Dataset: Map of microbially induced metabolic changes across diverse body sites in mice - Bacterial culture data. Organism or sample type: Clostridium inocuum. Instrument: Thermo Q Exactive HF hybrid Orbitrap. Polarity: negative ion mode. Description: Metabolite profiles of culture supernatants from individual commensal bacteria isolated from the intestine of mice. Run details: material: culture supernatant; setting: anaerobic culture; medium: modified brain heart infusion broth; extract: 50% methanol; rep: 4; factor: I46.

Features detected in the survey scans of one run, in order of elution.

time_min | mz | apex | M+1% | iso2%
5.41 | 296.098 | 1.1e4 | - | -
5.42 | 196.072 | 5.8e4 | 5 | -
5.42 | 291.097 | 2.4e4 | - | -
5.42 | 282.069 | 2.0e4 | - | -
5.42 | 304.113 | 1.4e4 | - | -
5.42 | 299.098 | 1.2e4 | - | -
5.43 | 201.821 | 4.0e4 | - | -
5.43 | 374.129 | 3.3e4 | 14 | -
5.43 | 136.894 | 2.0e4 | - | -
5.43 | 250.059 | 1.9e4 | - | -
5.43 | 260.087 | 1.4e4 | - | -
5.43 | 568.260 | 1.2e4 | - | -
5.43 | 372.155 | 1.1e4 | - | -
5.43 | 463.179 | 1.1e4 | - | -
5.44 | 345.092 | 6.0e4 | 15 | -
5.44 | 269.038 | 3.3e4 | - | -
5.44 | 203.817 | 2.5e4 | - | -
5.44 | 444.160 | 1.0e4 | - | -
5.44 | 274.074 | 9.3e3 | - | -
5.46 | 171.040 | 4.5e4 | - | -
5.46 | 161.056 | 2.1e4 | - | -
5.46 | 505.192 | 1.4e4 | 34 | -
5.46 | 560.233 | 1.3e4 | - | -
5.47 | 225.087 | 3.5e4 | - | -
5.47 | 118.050 | 2.7e4 | - | -
5.47 | 185.844 | 2.7e4 | - | -
5.47 | 629.265 | 1.3e4 | - | -
5.47 | 165.891 | 1.3e4 | - | -
5.48 | 162.838 | 8.8e4 | - | -
5.48 | 199.071 | 5.9e4 | 7 | -
5.48 | 183.847 | 5.1e4 | - | -
5.48 | 180.812 | 3.4e4 | - | -
5.48 | 204.790 | 2.9e4 | - | -
5.48 | 206.789 | 2.1e4 | - | -
5.48 | 344.144 | 1.8e4 | - | -
5.48 | 208.785 | 1.6e4 | - | -
5.48 | 148.903 | 1.2e4 | - | -
5.48 | 146.906 | 1.2e4 | - | -
5.50 | 160.841 | 9.3e4 | - | -
5.50 | 176.816 | 9.0e4 | - | -
5.50 | 274.055 | 8.9e4 | 9 | -
5.50 | 268.752 | 8.5e4 | - | -
5.50 | 224.762 | 6.9e4 | - | -
5.50 | 305.080 | 5.4e4 | 11 | -
5.50 | 220.766 | 4.0e4 | - | -
5.50 | 180.813 | 3.2e4 | - | -
5.50 | 272.748 | 3.2e4 | - | -
5.50 | 328.150 | 3.0e4 | - | -
5.50 | 226.760 | 1.7e4 | - | -
5.50 | 296.037 | 1.1e4 | - | -
5.50 | 424.114 | 1.0e4 | - | -
5.51 | 265.043 | 6.1e4 | 9 | -
5.51 | 290.102 | 1.8e4 | - | -
5.51 | 208.027 | 1.7e4 | - | -
5.51 | 182.810 | 1.0e4 | - | -
5.52 | 419.079 | 1.5e4 | - | -
5.52 | 287.123 | 1.4e4 | - | -
5.52 | 395.117 | 1.3e4 | - | -
5.52 | 385.012 | 1.1e4 | - | -
5.52 | 148.938 | 1.0e4 | - | -
5.52 | 387.010 | 9.7e3 | - | -
5.53 | 222.043 | 6.7e4 | 7 | -
5.53 | 390.102 | 3.5e4 | 16 | -
5.53 | 341.063 | 2.8e4 | - | -
5.53 | 140.985 | 2.8e4 | - | -
5.53 | 364.069 | 1.3e4 | - | -
5.53 | 416.165 | 1.1e4 | - | -
5.53 | 368.082 | 1.1e4 | - | -
5.55 | 139.984 | 1.6e4 | - | -
5.55 | 270.145 | 1.4e4 | - | -
5.55 | 269.124 | 1.1e4 | - | -
5.56 | 184.108 | 3.7e4 | - | -
5.56 | 324.080 | 2.1e4 | - | -
5.57 | 174.040 | 6.3e4 | - | -
5.57 | 311.157 | 2.2e4 | - | -
5.57 | 526.232 | 1.6e4 | - | -
5.57 | 566.280 | 1.2e4 | - | -
5.57 | 388.171 | 1.1e4 | - | -
5.58 | 196.072 | 7.2e4 | 9 | -
5.58 | 282.069 | 3.3e4 | - | -
5.58 | 194.996 | 2.6e4 | - | -
5.58 | 250.059 | 2.6e4 | - | -
5.58 | 299.098 | 1.8e4 | - | -
5.58 | 304.113 | 1.7e4 | - | -
5.58 | 260.087 | 1.2e4 | - | -
5.58 | 125.035 | 1.1e4 | - | -
5.58 | 113.035 | 1.0e4 | - | -
5.58 | 150.916 | 9.6e3 | - | -
5.60 | 362.874 | 2.2e4 | - | -
5.61 | 375.139 | 1.2e4 | - | -
5.61 | 288.119 | 1.1e4 | - | -
5.62 | 89.008 | 1.9e4 | - | -
5.63 | 128.932 | 6.6e4 | - | -
5.63 | 82.946 | 1.1e4 | - | -
5.65 | 259.092 | 2.9e4 | - | -
5.65 | 146.982 | 2.8e4 | - | -
5.65 | 453.197 | 1.1e4 | - | -
5.65 | 196.921 | 9.9e3 | - | -
5.66 | 190.017 | 7.1e4 | - | -
5.66 | 166.053 | 6.6e4 | - | -
5.66 | 84.990 | 6.1e4 | - | -
5.66 | 331.103 | 5.3e4 | 9 | -
5.66 | 227.077 | 3.9e4 | 12 | -
5.66 | 260.915 | 3.7e4 | - | -
5.66 | 291.097 | 3.4e4 | 14 | -
5.66 | 182.873 | 3.3e4 | - | -
5.66 | 262.910 | 1.4e4 | - | -
5.66 | 112.040 | 1.4e4 | - | -
5.66 | 388.062 | 1.1e4 | - | -
5.67 | 320.074 | 5.0e4 | - | -
5.67 | 163.060 | 3.2e4 | - | -
5.67 | 258.936 | 1.1e4 | - | -
5.68 | 188.055 | 3.9e4 | - | -
5.68 | 227.048 | 3.8e4 | - | -
5.68 | 263.102 | 1.9e4 | - | -
5.68 | 263.139 | 1.5e4 | - | -
5.68 | 316.113 | 1.1e4 | - | -
5.70 | 185.948 | 1.5e4 | - | -
5.71 | 173.056 | 4.7e4 | - | -
5.71 | 425.239 | 2.7e4 | - | -
5.72 | 217.047 | 5.3e4 | - | -
5.72 | 271.102 | 5.0e4 | - | -
5.72 | 227.076 | 3.9e4 | - | -
5.72 | 157.869 | 3.6e4 | 12 | -
5.72 | 284.098 | 3.4e4 | - | -
5.72 | 98.971 | 3.0e4 | - | -
5.72 | 228.797 | 2.5e4 | - | -
5.72 | 124.001 | 1.8e4 | - | -
5.72 | 257.113 | 1.6e4 | - | -
5.72 | 327.092 | 1.2e4 | - | -
5.72 | 275.069 | 1.1e4 | - | -
5.72 | 144.029 | 9.9e3 | - | -
5.74 | 180.876 | 8.6e4 | - | -
5.74 | 322.071 | 1.9e4 | - | -
5.74 | 249.804 | 1.6e4 | - | -
5.74 | 219.044 | 1.5e4 | - | -
5.74 | 308.982 | 1.2e4 | - | -
5.75 | 182.873 | 3.7e4 | - | -
5.75 | 182.899 | 9.5e3 | - | -
5.76 | 331.106 | 9.5e4 | 13 | -
5.76 | 84.990 | 5.9e4 | - | -
5.76 | 112.051 | 3.1e4 | - | -
5.76 | 328.150 | 2.5e4 | - | -
5.76 | 372.113 | 2.0e4 | 15 | -
5.77 | 269.086 | 2.8e4 | - | -
5.77 | 204.050 | 1.8e4 | - | -
5.77 | 225.012 | 1.4e4 | - | -
5.77 | 234.938 | 1.2e4 | - | -
5.77 | 432.028 | 1.2e4 | - | -
5.77 | 92.928 | 9.9e3 | - | -
5.79 | 328.223 | 8.8e4 | 15 | -
5.79 | 331.103 | 4.5e4 | - | -
5.79 | 113.035 | 3.5e4 | - | -
5.79 | 162.066 | 2.4e4 | - | -
5.79 | 88.012 | 2.0e4 | - | -
5.79 | 152.057 | 1.4e4 | - | -
5.80 | 134.865 | 9.6e4 | - | -
5.80 | 365.129 | 2.1e4 | - | -
5.80 | 136.861 | 1.8e4 | - | -
5.80 | 313.116 | 1.7e4 | - | -
5.80 | 331.079 | 1.6e4 | - | -
5.80 | 339.152 | 1.2e4 | - | -
5.80 | 344.057 | 1.1e4 | - | -
5.80 | 144.977 | 9.8e3 | - | -
5.81 | 249.134 | 9.2e4 | 12 | 7
5.81 | 314.171 | 5.2e4 | - | -
5.81 | 459.317 | 2.9e4 | - | -
5.81 | 411.233 | 2.8e4 | - | -
5.81 | 329.079 | 2.6e4 | - | -
5.81 | 265.131 | 2.6e4 | - | -
5.81 | 261.108 | 2.2e4 | - | -
5.81 | 336.152 | 2.1e4 | - | -
5.81 | 287.113 | 1.9e4 | - | -
5.81 | 230.152 | 1.5e4 | - | -
5.81 | 514.260 | 1.3e4 | - | -
5.81 | 341.168 | 1.2e4 | - | -
5.81 | 198.076 | 1.0e4 | - | -
5.81 | 295.140 | 9.8e3 | - | -
5.82 | 356.181 | 9.4e4 | 16 | -
5.82 | 425.239 | 5.7e4 | 22 | -
5.82 | 438.111 | 5.6e4 | 18 | -
5.82 | 374.207 | 3.2e4 | - | -
5.82 | 269.149 | 1.1e4 | - | -
5.82 | 378.163 | 1.1e4 | - | -
5.84 | 260.040 | 1.1e4 | - | -
5.85 | 144.967 | 1.5e4 | - | -
5.85 | 158.045 | 1.3e4 | - | -
5.85 | 137.986 | 9.6e3 | - | -
5.86 | 286.015 | 4.4e4 | - | -
5.86 | 189.051 | 3.6e4 | - | -
5.86 | 217.082 | 3.5e4 | - | -
5.86 | 151.038 | 3.5e4 | - | -
5.86 | 328.186 | 3.4e4 | 15 | -
5.86 | 295.971 | 3.2e4 | - | -
5.86 | 196.047 | 2.8e4 | - | -
5.86 | 186.018 | 1.7e4 | - | -
5.86 | 363.958 | 1.6e4 | - | -
5.86 | 249.966 | 1.4e4 | - | -
5.86 | 297.971 | 1.1e4 | - | -
5.86 | 208.000 | 1.1e4 | - | -
5.86 | 234.002 | 1.0e4 | - | -
5.86 | 333.129 | 9.9e3 | - | -
5.87 | 227.077 | 2.5e4 | - | -
5.87 | 187.071 | 1.7e4 | - | -
5.89 | 257.113 | 6.5e4 | 12 | -
5.89 | 261.126 | 2.3e4 | - | -
5.89 | 316.165 | 1.3e4 | - | -
5.89 | 376.222 | 1.3e4 | - | -
5.90 | 326.109 | 1.1e4 | - | -
5.91 | 232.938 | 5.1e4 | - | -
5.91 | 199.021 | 3.2e4 | - | -
5.91 | 101.980 | 2.3e4 | - | -
5.91 | 429.161 | 1.4e4 | - | -
5.91 | 171.986 | 1.4e4 | - | -
5.91 | 300.925 | 9.8e3 | - | -
5.92 | 185.949 | 2.6e4 | - | -
5.92 | 197.006 | 9.9e3 | - | -
5.94 | 127.001 | 2.4e4 | - | -
5.94 | 94.995 | 1.4e4 | - | -
5.94 | 138.906 | 1.0e4 | - | -
5.95 | 612.286 | 2.4e4 | - | -
5.95 | 145.941 | 2.0e4 | - | -
5.95 | 178.919 | 1.6e4 | - | -
5.96 | 215.066 | 2.7e4 | - | -
5.96 | 144.959 | 2.3e4 | - | -
5.96 | 337.150 | 1.9e4 | - | -
5.96 | 342.129 | 1.3e4 | - | -
5.98 | 295.140 | 8.3e4 | 11 | -
5.98 | 226.800 | 6.7e4 | - | -
5.98 | 471.259 | 6.5e4 | 26 | -
5.98 | 334.150 | 5.6e4 | 18 | -
5.98 | 430.027 | 3.8e4 | 11 | -
5.98 | 339.166 | 3.1e4 | 16 | -
5.98 | 189.931 | 3.0e4 | - | -
5.98 | 240.910 | 2.2e4 | - | -
5.98 | 256.935 | 1.8e4 | - | -
5.98 | 285.111 | 1.8e4 | - | -
5.98 | 498.015 | 1.4e4 | - | -
5.98 | 269.130 | 1.0e4 | - | -
5.99 | 516.181 | 3.7e4 | 26 | -
5.99 | 262.092 | 1.7e4 | - | -
5.99 | 209.066 | 1.1e4 | - | -
6.00 | 129.019 | 5.0e4 | - | -
6.00 | 228.061 | 4.2e4 | - | -
6.00 | 136.909 | 3.6e4 | - | -
6.00 | 173.008 | 3.4e4 | - | -
6.00 | 226.799 | 3.0e4 | - | -
6.00 | 225.060 | 2.9e4 | - | -
6.00 | 182.896 | 2.6e4 | - | -
6.00 | 669.395 | 2.3e4 | 44 | -
6.00 | 338.857 | 1.6e4 | - | -
6.00 | 186.113 | 1.5e4 | - | -
6.00 | 85.029 | 1.3e4 | - | -
6.00 | 194.990 | 1.2e4 | - | -
6.00 | 243.097 | 1.1e4 | - | -
6.01 | 136.862 | 6.0e4 | - | -
6.01 | 174.001 | 1.9e4 | - | -
6.01 | 296.064 | 1.2e4 | - | -
6.01 | 207.930 | 9.9e3 | - | -
6.01 | 172.867 | 9.5e3 | - | -
6.03 | 229.118 | 3.7e4 | 9 | -
6.03 | 465.158 | 3.1e4 | 19 | -
6.03 | 112.963 | 1.4e4 | - | -
6.03 | 170.870 | 1.2e4 | - | -
6.04 | 277.154 | 5.0e4 | 15 | -
6.04 | 147.938 | 2.4e4 | - | -
6.04 | 324.922 | 9.9e3 | - | -
6.05 | 180.899 | 8.3e4 | - | -
6.05 | 144.943 | 6.7e4 | - | -
6.05 | 129.016 | 5.1e4 | - | -
6.05 | 201.037 | 4.6e4 | - | -
6.05 | 336.857 | 4.4e4 | - | -
6.05 | 191.928 | 3.7e4 | - | -
6.05 | 104.035 | 2.0e4 | - | -
6.05 | 253.082 | 1.6e4 | - | -
6.05 | 259.056 | 1.2e4 | - | -
6.05 | 404.844 | 1.1e4 | - | -
6.05 | 92.920 | 1.0e4 | - | -
6.06 | 453.233 | 7.5e4 | 22 | -
6.06 | 235.925 | 5.7e4 | - | -
6.06 | 185.949 | 2.2e4 | - | -
6.06 | 387.285 | 1.5e4 | - | -
6.06 | 258.097 | 1.1e4 | - | -
6.08 | 314.207 | 4.3e4 | - | -
6.08 | 360.194 | 1.9e4 | - | -
6.08 | 118.930 | 1.2e4 | - | -
6.09 | 475.179 | 3.2e4 | 23 | -
6.09 | 206.996 | 1.8e4 | - | -
6.10 | 340.222 | 7.2e4 | 16 | -
6.10 | 311.100 | 2.7e4 | - | -
6.10 | 327.063 | 2.3e4 | - | -
6.10 | 306.093 | 2.1e4 | - | -
6.10 | 379.087 | 1.1e4 | - | -
6.10 | 472.831 | 9.9e3 | - | -
6.11 | 274.888 | 2.0e4 | - | -
6.11 | 299.097 | 1.4e4 | - | -
6.11 | 100.953 | 1.4e4 | - | -
6.13 | 123.911 | 1.9e4 | - | -
6.14 | 503.285 | 7.1e4 | 29 | -
6.14 | 172.985 | 2.1e4 | - | -
6.14 | 302.149 | 1.5e4 | - | -
6.15 | 229.045 | 3.2e4 | - | -
6.15 | 242.077 | 1.9e4 | - | -
6.15 | 98.906 | 1.2e4 | - | -
6.16 | 84.990 | 8.2e4 | - | -
6.16 | 293.149 | 2.1e4 | - | -
6.16 | 192.932 | 1.7e4 | - | -
6.18 | 150.055 | 3.0e4 | - | -
6.18 | 414.064 | 2.9e4 | 19 | -
6.18 | 247.111 | 2.8e4 | - | -
6.18 | 426.836 | 1.2e4 | - | -
6.18 | 391.172 | 1.2e4 | - | -
6.18 | 382.194 | 1.1e4 | - | -
6.18 | 396.187 | 1.0e4 | - | -
6.19 | 306.156 | 9.5e4 | 14 | -
6.19 | 352.161 | 1.7e4 | - | -
6.19 | 112.977 | 9.5e3 | - | -
6.20 | 283.126 | 6.5e4 | 13 | -
6.20 | 351.113 | 1.8e4 | - | -
6.20 | 299.100 | 1.4e4 | - | -
6.20 | 316.873 | 1.0e4 | - | -
6.21 | 84.990 | 8.7e4 | - | -
6.21 | 342.875 | 5.9e4 | - | -
6.21 | 363.113 | 2.7e4 | - | -
6.21 | 273.071 | 2.3e4 | - | -
6.21 | 342.129 | 1.4e4 | - | -
6.21 | 397.101 | 1.2e4 | - | -
6.21 | 408.210 | 1.2e4 | - | -
6.21 | 431.100 | 9.7e3 | - | -
6.22 | 113.007 | 7.9e4 | - | -
6.23 | 329.114 | 4.3e4 | - | -
6.23 | 129.975 | 3.3e4 | - | -
6.25 | 283.119 | 3.1e4 | - | -
6.25 | 123.911 | 2.9e4 | - | -
6.25 | 328.902 | 2.8e4 | - | -
6.25 | 267.091 | 2.0e4 | - | -
6.25 | 308.959 | 1.5e4 | - | -
6.26 | 112.995 | 2.0e4 | - | -
6.26 | 361.136 | 1.5e4 | - | -
6.27 | 453.197 | 4.5e4 | - | -
6.27 | 293.149 | 4.5e4 | 16 | -
6.27 | 151.996 | 2.9e4 | - | -
6.27 | 112.977 | 2.1e4 | - | -
6.27 | 112.975 | 2.1e4 | - | -
6.27 | 179.879 | 1.8e4 | - | -
6.27 | 146.908 | 1.1e4 | - | -
6.27 | 222.982 | 9.7e3 | - | -
6.28 | 121.912 | 9.5e4 | - | -
6.28 | 358.179 | 3.5e4 | 23 | -
6.28 | 634.322 | 2.8e4 | 33 | -
6.28 | 394.194 | 2.3e4 | 22 | -
6.28 | 475.178 | 1.7e4 | - | -
6.28 | 259.918 | 1.6e4 | - | -
6.28 | 243.061 | 1.2e4 | - | -
6.28 | 358.957 | 1.1e4 | - | -
6.28 | 702.309 | 1.0e4 | - | -
6.29 | 263.139 | 5.0e4 | 19 | -
6.29 | 224.998 | 4.4e4 | - | -
6.29 | 331.126 | 2.5e4 | - | -
6.29 | 112.975 | 2.0e4 | - | -
6.30 | 324.906 | 2.3e4 | - | -
6.30 | 234.831 | 1.2e4 | - | -
6.30 | 178.050 | 1.1e4 | - | -
6.31 | 299.917 | 2.8e4 | - | -
6.31 | 396.889 | 2.7e4 | - | -
6.31 | 290.970 | 1.4e4 | - | -
6.31 | 400.086 | 1.4e4 | - | -
6.31 | 580.907 | 9.6e3 | - | -
6.32 | 478.850 | 4.6e4 | - | -
6.32 | 546.837 | 3.6e4 | - | -
6.32 | 111.019 | 1.6e4 | - | -
6.32 | 423.944 | 1.3e4 | - | -
6.32 | 426.166 | 1.2e4 | - | -
6.32 | 512.920 | 1.2e4 | - | -
6.32 | 344.217 | 1.2e4 | - | -
6.32 | 398.884 | 1.2e4 | - | -
6.33 | 292.985 | 6.2e4 | - | -
6.33 | 112.977 | 3.6e4 | - | -
6.33 | 112.995 | 3.2e4 | - | -
6.33 | 112.976 | 2.6e4 | - | -
6.33 | 316.165 | 1.8e4 | - | -
6.33 | 464.876 | 1.5e4 | - | -
6.34 | 598.850 | 5.2e4 | - | -
6.34 | 112.978 | 2.6e4 | - | -
6.34 | 235.119 | 2.2e4 | - | -
6.34 | 179.883 | 2.2e4 | - | -
6.34 | 248.887 | 2.0e4 | - | -
6.34 | 330.897 | 1.5e4 | - | -
6.34 | 578.866 | 1.5e4 | - | -
6.34 | 316.843 | 1.3e4 | - | -
6.34 | 624.033 | 1.3e4 | - | -
6.34 | 220.964 | 1.1e4 | - | -
6.35 | 530.863 | 8.0e4 | 9 | -
6.35 | 360.972 | 4.4e4 | 11 | -
6.35 | 392.893 | 2.8e4 | - | -
6.35 | 112.995 | 2.7e4 | - | -
6.35 | 666.837 | 2.4e4 | - | -
6.35 | 331.001 | 2.2e4 | - | -
6.35 | 496.946 | 2.1e4 | - | -
6.35 | 682.811 | 1.9e4 | - | -
